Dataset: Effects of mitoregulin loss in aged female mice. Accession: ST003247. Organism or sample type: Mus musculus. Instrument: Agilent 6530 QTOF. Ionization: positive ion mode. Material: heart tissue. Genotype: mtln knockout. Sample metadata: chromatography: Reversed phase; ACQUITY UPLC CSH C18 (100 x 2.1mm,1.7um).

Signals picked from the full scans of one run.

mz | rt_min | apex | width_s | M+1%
186.058 | 6.90 | 2.5e3 | 5 | -
716.561 | 6.90 | 2.1e3 | 7 | 57
745.555 | 6.90 | 2.1e3 | 4 | -
316.320 | 6.90 | 2.0e3 | 6 | -
794.569 | 6.91 | 1.9e4 | 7 | 41
793.569 | 6.91 | 1.6e4 | 6 | -
735.543 | 6.91 | 1.6e4 | 4 | 22
118.085 | 6.91 | 9.0e3 | 7 | -
239.147 | 6.91 | 6.3e3 | 9 | -
884.619 | 6.91 | 4.2e3 | 4 | 66
789.543 | 6.91 | 2.7e3 | 10 | -
569.332 | 6.93 | 1.2e4 | 5 | 50
1618.117 | 6.93 | 5.7e3 | 4 | 84
1603.099 | 6.93 | 3.4e3 | 4 | -
1594.085 | 6.93 | 3.3e3 | 5 | 57
283.174 | 6.93 | 2.4e3 | 7 | -
1600.071 | 6.94 | 1.2e4 | 5 | 97
1569.090 | 6.94 | 7.5e3 | 6 | -
794.062 | 6.94 | 1.7e3 | 6 | -
627.534 | 6.95 | 1.6e4 | 6 | 45
1514.113 | 6.95 | 1.3e4 | 6 | 94
787.532 | 6.95 | 1.1e4 | 7 | -
1496.069 | 6.95 | 8.0e3 | 6 | 93
883.687 | 6.95 | 2.7e3 | 6 | -
958.629 | 6.95 | 1.9e3 | 7 | 58
869.672 | 6.95 | 1.9e3 | 9 | -
1651.078 | 6.96 | 1.8e4 | 6 | 106
1670.127 | 6.96 | 4.4e3 | 10 | 58
560.903 | 6.96 | 3.1e3 | 6 | 71
1120.798 | 6.96 | 2.4e3 | 6 | 69
624.416 | 6.96 | 1.9e3 | 6 | -
766.869 | 6.97 | 1.2e4 | 4 | -
851.626 | 6.97 | 7.7e3 | 9 | 60
1551.044 | 6.97 | 7.3e3 | 6 | 56
865.641 | 6.97 | 6.8e3 | 8 | 88
623.502 | 6.97 | 2.2e3 | 7 | -
799.563 | 6.97 | 1.9e3 | 8 | -
101.257 | 6.97 | 1.8e3 | 4 | -
840.576 | 7.00 | 1.4e4 | 7 | 48
785.133 | 7.00 | 8.7e3 | 4 | -
